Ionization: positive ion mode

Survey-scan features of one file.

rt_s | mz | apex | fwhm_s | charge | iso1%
463 | 111.984 | 5.1e1 | 44 | - | -
467 | 141.959 | 8.3e1 | 68 | - | -
467 | 171.991 | 3.2e1 | 4 | - | -
471 | 182.973 | 4.6e1 | 4 | - | -
473 | 156.969 | 3.3e1 | 12 | - | -
474 | 102.012 | 4.1e1 | 3 | - | -
477 | 518.095 | 5.0e1 | 6 | - | -
478 | 519.102 | 3.7e1 | 6 | - | -
479 | 482.210 | 6.3e1 | 12 | - | -
486 | 159.965 | 3.2e1 | 22 | - | -
490 | 139.984 | 3.3e1 | 4 | - | -
491 | 182.971 | 3.7e1 | 5 | - | -
493 | 154.990 | 5.6e1 | 27 | - | -
495 | 111.983 | 3.9e1 | 5 | - | -
496 | 228.195 | 5.6e1 | 3 | - | -
499 | 228.193 | 4.6e1 | 14 | - | -
500 | 102.013 | 4.8e1 | 23 | - | -
502 | 102.016 | 5.1e1 | 21 | - | -
504 | 154.985 | 5.3e1 | 7 | - | -
504 | 228.196 | 4.4e1 | 8 | - | -
508 | 111.983 | 4.7e1 | 41 | - | -
509 | 110.018 | 6.3e1 | 180 | - | -
511 | 169.976 | 3.4e1 | 9 | - | -
513 | 159.966 | 3.7e1 | 18 | - | -
513 | 141.959 | 7.4e1 | 50 | - | -
517 | 182.974 | 4.7e1 | 7 | - | -
518 | 130.967 | 1.2e2 | 285 | - | -
522 | 171.993 | 3.1e1 | 25 | - | -
522 | 156.967 | 3.3e1 | 4 | - | -
523 | 169.978 | 3.4e1 | 12 | - | -
524 | 186.956 | 1.1e2 | 180 | - | -
524 | 128.952 | 9.9e1 | 245 | - | -
524 | 159.965 | 3.3e1 | 31 | - | -
532 | 130.006 | 7.3e1 | 3 | - | -
535 | 455.203 | 4.3e1 | 3 | - | -
535 | 267.119 | 1.3e2 | 9 | 1 | 19
535 | 121.064 | 1.3e2 | 8 | - | -
535 | 432.227 | 1.2e2 | 19 | 1 | 34
535 | 486.081 | 1.0e2 | 4 | - | -
535 | 409.153 | 8.1e1 | 3 | - | -
535 | 425.124 | 7.7e1 | 14 | - | -
535 | 281.097 | 7.6e1 | 9 | - | -
535 | 369.160 | 6.4e1 | 4 | - | -
536 | 487.091 | 5.2e1 | 9 | - | -
536 | 489.222 | 5.0e1 | 4 | - | -
536 | 795.313 | 3.5e1 | 5 | - | -
536 | 366.035 | 3.2e1 | 7 | - | -
536 | 466.210 | 1.0e2 | 8 | 1 | 32
537 | 419.218 | 8.1e1 | 8 | - | -
537 | 143.039 | 3.2e1 | 25 | - | -
538 | 130.008 | 8.0e1 | 9 | - | -
538 | 433.235 | 3.7e1 | 4 | 1 | 24
540 | 369.159 | 3.7e1 | 8 | - | -
540 | 154.988 | 4.8e1 | 12 | - | -
541 | 475.245 | 3.6e1 | 5 | - | -
541 | 169.976 | 3.5e1 | 15 | - | -
541 | 156.972 | 3.2e1 | 3 | - | -
541 | 169.979 | 3.2e1 | 10 | - | -
543 | 790.344 | 5.8e1 | 6 | - | -
546 | 486.086 | 4.1e1 | 18 | - | -
547 | 404.196 | 9.9e1 | 20 | - | -
547 | 486.078 | 4.2e1 | 5 | - | -
548 | 419.216 | 7.0e1 | 23 | - | -
549 | 111.982 | 4.1e1 | 12 | - | -
549 | 182.971 | 3.6e1 | 5 | - | -
549 | 139.987 | 3.6e1 | 16 | - | -
553 | 267.121 | 5.3e1 | 9 | - | -
554 | 267.116 | 5.8e1 | 10 | - | -
554 | 154.986 | 4.8e1 | 9 | - | -
554 | 159.963 | 3.4e1 | 5 | - | -
558 | 242.280 | 8.0e1 | 14 | - | -
558 | 281.102 | 3.3e1 | 5 | - | -
562 | 154.987 | 5.2e1 | 9 | - | -
562 | 425.126 | 4.3e1 | 10 | - | -
565 | 267.119 | 5.2e1 | 6 | - | -
565 | 141.960 | 7.7e1 | 52 | - | -
566 | 102.013 | 4.2e1 | 20 | - | -
569 | 184.982 | 3.1e1 | 8 | - | -
570 | 111.983 | 3.8e1 | 32 | - | -
571 | 154.990 | 4.6e1 | 20 | - | -
573 | 242.283 | 5.4e1 | 25 | - | -
573 | 139.984 | 3.3e1 | 5 | - | -
576 | 184.975 | 3.1e1 | 3 | - | -
577 | 242.280 | 4.5e1 | 17 | - | -
578 | 130.007 | 8.1e1 | 40 | - | -
580 | 154.987 | 5.1e1 | 8 | - | -
582 | 182.975 | 4.4e1 | 4 | - | -
582 | 184.979 | 3.3e1 | 3 | - | -
584 | 169.977 | 3.6e1 | 14 | - | -
587 | 130.966 | 9.2e1 | 22 | - | -
588 | 130.008 | 7.7e1 | 125 | - | -
588 | 156.970 | 3.1e1 | 15 | - | -
588 | 154.985 | 4.4e1 | 8 | - | -
588 | 139.987 | 3.9e1 | 15 | - | -
591 | 149.954 | 3.2e1 | 26 | - | -
591 | 139.989 | 3.3e1 | 9 | - | -
593 | 141.958 | 6.4e1 | 9 | - | -
599 | 141.960 | 7.5e1 | 32 | - | -
601 | 346.287 | 1.1e2 | 12 | - | -
602 | 191.178 | 4.3e1 | 21 | - | -
603 | 135.118 | 4.3e1 | 4 | - | -
606 | 135.115 | 3.9e1 | 4 | - | -
606 | 186.957 | 9.6e1 | 18 | - | -
606 | 376.294 | 5.0e1 | 6 | - | -
607 | 346.289 | 6.9e1 | 11 | - | -
607 | 390.314 | 7.0e1 | 25 | - | -
607 | 182.971 | 4.5e1 | 6 | - | -
608 | 381.256 | 4.3e1 | 11 | - | -
609 | 139.988 | 4.0e1 | 17 | - | -
611 | 128.951 | 7.6e1 | 59 | - | -
614 | 154.989 | 5.0e1 | 24 | - | -
614 | 182.982 | 3.6e1 | 7 | - | -
614 | 111.981 | 3.3e1 | 9 | - | -
615 | 139.985 | 3.2e1 | 4 | - | -
618 | 169.979 | 3.1e1 | 15 | - | -
619 | 102.011 | 3.3e1 | 11 | - | -
619 | 154.992 | 3.2e1 | 3 | - | -
620 | 184.981 | 3.6e1 | 3 | - | -
621 | 354.275 | 4.3e1 | 6 | - | -
622 | 139.988 | 3.8e1 | 8 | - | -
624 | 154.991 | 3.4e1 | 3 | - | -
625 | 154.986 | 5.0e1 | 9 | - | -
625 | 184.984 | 3.8e1 | 5 | - | -
630 | 186.956 | 1.0e2 | 18 | - | -
631 | 354.275 | 3.5e1 | 19 | - | -
631 | 102.013 | 3.4e1 | 6 | - | -
631 | 346.287 | 5.7e1 | 3 | - | -
633 | 346.293 | 4.2e1 | 5 | - | -
633 | 184.988 | 3.5e1 | 5 | - | -
636 | 186.959 | 7.9e1 | 5 | - | -
644 | 154.991 | 4.3e1 | 7 | - | -
644 | 184.983 | 4.3e1 | 24 | - | -
647 | 182.975 | 5.1e1 | 9 | - | -
647 | 149.952 | 3.4e1 | 12 | - | -
648 | 128.950 | 5.3e1 | 4 | - | -
650 | 186.957 | 8.7e1 | 46 | - | -
650 | 139.988 | 4.4e1 | 30 | - | -
653 | 102.011 | 3.6e1 | 5 | - | -
656 | 141.960 | 7.0e1 | 56 | - | -
656 | 154.990 | 4.5e1 | 24 | - | -
657 | 139.989 | 3.6e1 | 3 | - | -
658 | 158.002 | 1.0e2 | 130 | - | -
660 | 182.974 | 5.0e1 | 7 | - | -
660 | 139.986 | 4.2e1 | 4 | - | -
661 | 186.960 | 8.4e1 | 4 | - | -
665 | 130.967 | 5.9e1 | 44 | 1 | 8
666 | 139.987 | 3.8e1 | 4 | - | -
670 | 128.951 | 4.1e1 | 12 | - | -
672 | 182.973 | 4.9e1 | 4 | - | -
674 | 149.952 | 3.1e1 | 19 | - | -
675 | 111.519 | 3.8e1 | 40 | - | -
676 | 184.982 | 4.7e1 | 11 | - | -
677 | 335.271 | 3.5e1 | 5 | - | -
681 | 128.954 | 4.5e1 | 9 | - | -
684 | 139.990 | 4.6e1 | 3 | - | -
685 | 154.992 | 4.4e1 | 8 | - | -
687 | 149.951 | 4.2e1 | 5 | - | -
689 | 186.954 | 5.8e1 | 5 | - | -
692 | 184.982 | 4.9e1 | 4 | - | -
693 | 149.952 | 3.4e1 | 3 | - | -
694 | 186.958 | 6.3e1 | 7 | - | -
694 | 184.986 | 4.8e1 | 25 | - | -
694 | 182.982 | 3.5e1 | 4 | - | -
696 | 158.961 | 1.3e2 | 31 | - | -
698 | 335.268 | 3.2e1 | 3 | - | -
702 | 149.952 | 3.6e1 | 4 | - | -
703 | 186.956 | 6.6e1 | 5 | - | -
705 | 184.983 | 6.0e1 | 18 | - | -
705 | 616.445 | 3.9e1 | 11 | - | -
706 | 141.961 | 6.5e1 | 19 | - | -
706 | 115.963 | 4.2e1 | 8 | - | -
706 | 113.965 | 6.3e1 | 40 | - | -
707 | 396.322 | 5.0e1 | 8 | - | -
707 | 410.343 | 4.6e1 | 7 | - | -
707 | 454.354 | 4.2e1 | 3 | - | -
707 | 542.411 | 3.5e1 | 10 | - | -
707 | 529.399 | 3.2e1 | 14 | - | -
708 | 154.990 | 3.8e1 | 12 | - | -
708 | 498.386 | 3.7e1 | 5 | - | -
708 | 441.346 | 3.1e1 | 6 | - | -
708 | 143.962 | 3.1e1 | 5 | - | -
709 | 141.962 | 6.7e1 | 15 | - | -
710 | 528.396 | 8.8e1 | 6 | - | -
710 | 586.442 | 3.5e1 | 4 | - | -
711 | 396.323 | 6.4e1 | 9 | - | -
713 | 149.952 | 3.2e1 | 18 | - | -
713 | 130.968 | 3.2e1 | 4 | - | -
714 | 440.348 | 9.7e1 | 11 | - | -
714 | 186.960 | 6.9e1 | 9 | - | -
714 | 335.267 | 6.0e1 | 7 | - | -
715 | 616.445 | 4.4e1 | 11 | - | -
716 | 528.391 | 9.7e1 | 7 | - | -
716 | 335.272 | 6.3e1 | 22 | - | -
716 | 586.434 | 3.5e1 | 9 | - | -
716 | 454.361 | 6.6e1 | 13 | - | -
718 | 498.386 | 5.3e1 | 4 | 1 | 41
718 | 366.310 | 4.9e1 | 16 | - | -
719 | 467.341 | 3.2e1 | 10 | - | -
719 | 130.008 | 6.1e1 | 59 | - | -
719 | 291.247 | 3.2e1 | 9 | - | -
720 | 139.988 | 5.9e1 | 53 | - | -
720 | 423.320 | 3.9e1 | 18 | - | -
721 | 542.408 | 4.5e1 | 12 | - | -
721 | 130.967 | 3.8e1 | 8 | - | -
721 | 380.319 | 3.4e1 | 9 | - | -
721 | 128.949 | 3.4e1 | 7 | 1 | 9
722 | 440.346 | 1.1e2 | 39 | - | -
722 | 154.986 | 4.0e1 | 11 | - | -
723 | 184.986 | 5.3e1 | 8 | - | -
724 | 158.962 | 1.1e2 | 57 | - | -
724 | 410.338 | 6.4e1 | 24 | - | -
724 | 139.989 | 5.4e1 | 3 | - | -
725 | 396.320 | 7.2e1 | 5 | - | -
726 | 454.365 | 6.9e1 | 5 | - | -
726 | 401.280 | 3.4e1 | 4 | - | -
728 | 484.370 | 1.3e2 | 17 | - | -
728 | 572.420 | 7.6e1 | 25 | - | -
728 | 379.293 | 4.6e1 | 14 | - | -
729 | 186.965 | 6.8e1 | 11 | - | -
730 | 454.358 | 6.6e1 | 8 | - | -
731 | 366.311 | 5.0e1 | 4 | - | -
731 | 485.371 | 4.9e1 | 37 | - | -
731 | 291.249 | 3.2e1 | 9 | - | -
732 | 141.959 | 4.8e1 | 6 | - | -
732 | 335.274 | 6.1e1 | 6 | - | -
733 | 396.323 | 6.7e1 | 21 | - | -
733 | 186.962 | 6.5e1 | 4 | - | -
733 | 498.382 | 6.7e1 | 33 | 1 | 27
734 | 542.412 | 4.1e1 | 3 | - | -
734 | 110.018 | 7.1e1 | 238 | - | -
734 | 115.965 | 4.0e1 | 10 | - | -
735 | 423.321 | 4.5e1 | 17 | - | -
735 | 154.980 | 3.5e1 | 4 | - | -
735 | 335.271 | 6.5e1 | 4 | - | -
736 | 140.996 | 3.4e1 | 25 | - | -
737 | 528.394 | 1.2e2 | 25 | - | -
737 | 380.315 | 3.3e1 | 8 | - | -
737 | 512.390 | 3.2e1 | 7 | - | -
737 | 128.953 | 3.1e1 | 6 | - | -
737 | 616.439 | 4.5e1 | 7 | - | -
737 | 401.276 | 3.8e1 | 10 | - | -
737 | 115.963 | 3.3e1 | 10 | - | -
738 | 556.423 | 3.4e1 | 6 | 1 | 41
739 | 143.962 | 3.7e1 | 4 | - | -
739 | 113.965 | 4.9e1 | 3 | - | -
740 | 410.335 | 7.7e1 | 12 | 1 | 20
740 | 484.371 | 1.3e2 | 23 | - | -
740 | 366.315 | 5.2e1 | 15 | - | -
740 | 542.406 | 4.3e1 | 7 | - | -
740 | 149.953 | 4.2e1 | 46 | - | -
741 | 379.301 | 5.4e1 | 13 | - | -
741 | 410.341 | 6.6e1 | 10 | 1 | 25
741 | 401.282 | 3.5e1 | 4 | - | -
742 | 335.275 | 6.7e1 | 8 | - | -
742 | 441.355 | 3.4e1 | 7 | - | -
742 | 141.959 | 5.5e1 | 13 | - | -
742 | 291.251 | 3.3e1 | 6 | - | -
743 | 101.070 | 4.9e1 | 58 | - | -
743 | 335.269 | 6.2e1 | 3 | - | -
744 | 113.016 | 3.6e1 | 31 | - | -
745 | 396.326 | 4.6e1 | 5 | - | -
745 | 279.154 | 3.7e1 | 9 | - | -
745 | 366.307 | 3.4e1 | 4 | - | -
746 | 454.362 | 5.3e1 | 12 | - | -
746 | 424.343 | 3.2e1 | 6 | - | -
747 | 542.408 | 3.2e1 | 12 | - | -
748 | 600.451 | 3.7e1 | 8 | - | -
748 | 410.341 | 5.0e1 | 24 | - | -
749 | 113.964 | 5.5e1 | 55 | - | -
749 | 366.313 | 4.5e1 | 7 | 1 | 27
750 | 153.955 | 3.1e1 | 8 | - | -
752 | 130.965 | 3.4e1 | 10 | - | -
752 | 128.954 | 3.2e1 | 6 | - | -
753 | 154.984 | 3.9e1 | 3 | - | -
754 | 498.389 | 3.5e1 | 7 | - | -
754 | 140.997 | 3.2e1 | 7 | - | -
755 | 468.373 | 4.4e1 | 10 | - | -
755 | 484.367 | 5.8e1 | 8 | - | -
755 | 572.413 | 4.2e1 | 6 | - | -
756 | 468.382 | 4.6e1 | 4 | - | -
757 | 424.346 | 3.4e1 | 7 | - | -
758 | 454.358 | 4.7e1 | 26 | - | -
758 | 143.960 | 4.2e1 | 29 | - | -
758 | 279.158 | 3.7e1 | 10 | - | -
760 | 140.995 | 3.5e1 | 4 | - | -
761 | 440.346 | 6.3e1 | 32 | - | -
761 | 113.015 | 3.4e1 | 19 | - | -
763 | 143.957 | 3.3e1 | 4 | - | -
763 | 379.297 | 3.2e1 | 3 | - | -
764 | 366.317 | 3.7e1 | 6 | - | -
764 | 498.388 | 3.8e1 | 13 | - | -
765 | 223.985 | 3.7e1 | 12 | - | -
766 | 279.156 | 3.3e1 | 9 | - | -
767 | 149.023 | 9.7e1 | 39 | - | -
767 | 512.399 | 5.7e1 | 39 | - | -
767 | 186.968 | 7.2e1 | 4 | - | -
767 | 379.291 | 3.3e1 | 6 | - | -
769 | 454.367 | 4.0e1 | 11 | - | -
769 | 130.007 | 3.9e1 | 25 | - | -
769 | 205.084 | 3.1e1 | 5 | - | -
770 | 424.347 | 4.8e1 | 8 | - | -
770 | 396.331 | 4.2e1 | 6 | - | -
770 | 556.419 | 5.3e1 | 14 | - | -
770 | 140.995 | 3.8e1 | 16 | - | -
773 | 113.013 | 4.2e1 | 4 | - | -
773 | 366.310 | 4.0e1 | 15 | - | -
775 | 440.342 | 5.1e1 | 4 | - | -
775 | 186.968 | 6.6e1 | 6 | - | -
775 | 396.330 | 3.8e1 | 8 | - | -
776 | 498.381 | 3.3e1 | 9 | - | -
777 | 184.986 | 8.5e1 | 7 | - | -
777 | 484.372 | 7.3e1 | 56 | - | -
778 | 410.342 | 5.0e1 | 9 | - | -
778 | 223.988 | 4.8e1 | 12 | - | -
780 | 223.984 | 4.9e1 | 11 | - | -
780 | 149.954 | 4.1e1 | 22 | - | -
780 | 396.325 | 5.3e1 | 4 | - | -
780 | 600.441 | 4.1e1 | 13 | - | -
782 | 184.984 | 9.4e1 | 42 | - | -
782 | 141.961 | 5.4e1 | 13 | - | -
782 | 526.412 | 3.1e1 | 6 | - | -
783 | 154.973 | 4.8e1 | 11 | - | -
783 | 115.964 | 3.7e1 | 44 | - | -
783 | 572.418 | 3.9e1 | 30 | - | -
783 | 702.522 | 3.2e1 | 4 | - | -
784 | 149.950 | 4.5e1 | 2 | - | -
784 | 658.483 | 3.3e1 | 6 | - | -
784 | 454.364 | 4.1e1 | 9 | - | -
785 | 512.398 | 3.5e1 | 4 | - | -
785 | 143.960 | 5.5e1 | 25 | - | -
786 | 424.357 | 4.0e1 | 5 | - | -
786 | 335.272 | 3.6e1 | 8 | - | -
786 | 366.310 | 3.3e1 | 6 | - | -
787 | 149.026 | 3.8e1 | 7 | - | -
787 | 498.387 | 3.7e1 | 7 | - | -
788 | 512.391 | 4.7e1 | 14 | - | -
788 | 141.983 | 4.6e1 | 11 | - | -
790 | 186.972 | 6.8e1 | 11 | - | -
790 | 153.957 | 4.0e1 | 8 | - | -
790 | 440.349 | 5.7e1 | 5 | - | -
790 | 658.485 | 3.2e1 | 5 | - | -
791 | 182.966 | 6.6e1 | 5 | - | -
791 | 149.952 | 4.1e1 | 17 | - | -
792 | 186.977 | 5.4e1 | 5 | - | -
792 | 614.470 | 3.2e1 | 10 | - | -
793 | 140.995 | 4.6e1 | 16 | - | -
793 | 746.536 | 3.1e1 | 11 | - | -
793 | 158.963 | 6.9e1 | 33 | - | -
794 | 468.368 | 4.9e1 | 9 | - | -
795 | 570.443 | 4.5e1 | 6 | - | -
795 | 142.990 | 3.1e1 | 2 | - | -
795 | 528.396 | 5.4e1 | 46 | - | -
795 | 396.337 | 4.0e1 | 4 | - | -
796 | 154.968 | 3.7e1 | 4 | - | -
796 | 165.985 | 3.5e1 | 44 | - | -
796 | 454.366 | 4.2e1 | 3 | - | -
797 | 410.346 | 5.3e1 | 16 | - | -
797 | 424.356 | 3.9e1 | 8 | - | -
798 | 366.314 | 4.4e1 | 12 | - | -
798 | 526.420 | 4.3e1 | 6 | - | -
799 | 130.009 | 3.5e1 | 34 | - | -
799 | 335.275 | 3.2e1 | 5 | - | -
799 | 556.413 | 3.2e1 | 6 | - | -
799 | 614.459 | 3.7e1 | 10 | - | -
800 | 154.966 | 4.3e1 | 5 | - | -
801 | 424.343 | 3.9e1 | 4 | - | -
802 | 528.391 | 4.3e1 | 5 | - | -
802 | 482.383 | 4.3e1 | 5 | - | -
802 | 658.485 | 4.1e1 | 7 | - | -
802 | 746.527 | 3.5e1 | 5 | - | -
802 | 113.963 | 3.2e1 | 6 | - | -
803 | 396.336 | 3.7e1 | 6 | - | -
803 | 526.409 | 4.6e1 | 4 | - | -
804 | 440.341 | 5.3e1 | 12 | - | -
804 | 498.381 | 3.6e1 | 18 | - | -
804 | 614.462 | 5.3e1 | 6 | - | -
804 | 113.966 | 4.0e1 | 16 | - | -
805 | 143.962 | 7.0e1 | 25 | - | -
806 | 186.978 | 6.0e1 | 6 | - | -
806 | 438.366 | 3.6e1 | 7 | - | -
807 | 223.987 | 6.2e1 | 24 | - | -
808 | 396.328 | 4.1e1 | 3 | - | -
809 | 149.953 | 3.7e1 | 7 | - | -
809 | 454.366 | 3.8e1 | 9 | - | -
809 | 572.424 | 3.5e1 | 13 | - | -
810 | 526.413 | 5.1e1 | 6 | - | -
811 | 468.370 | 4.1e1 | 11 | - | -
812 | 424.366 | 4.2e1 | 3 | - | -
813 | 396.337 | 4.4e1 | 4 | - | -
813 | 182.961 | 8.3e1 | 6 | - | -
814 | 186.975 | 7.0e1 | 11 | - | -
815 | 570.438 | 5.4e1 | 9 | - | -
815 | 154.973 | 5.1e1 | 5 | - | -
815 | 102.128 | 3.7e1 | 17 | - | -
816 | 556.427 | 3.4e1 | 11 | - | -
816 | 335.273 | 3.4e1 | 16 | - | -
817 | 145.954 | 3.4e1 | 37 | - | -
817 | 366.307 | 3.3e1 | 4 | - | -
817 | 639.264 | 3.3e1 | 15 | - | -
818 | 746.527 | 6.4e1 | 4 | - | -
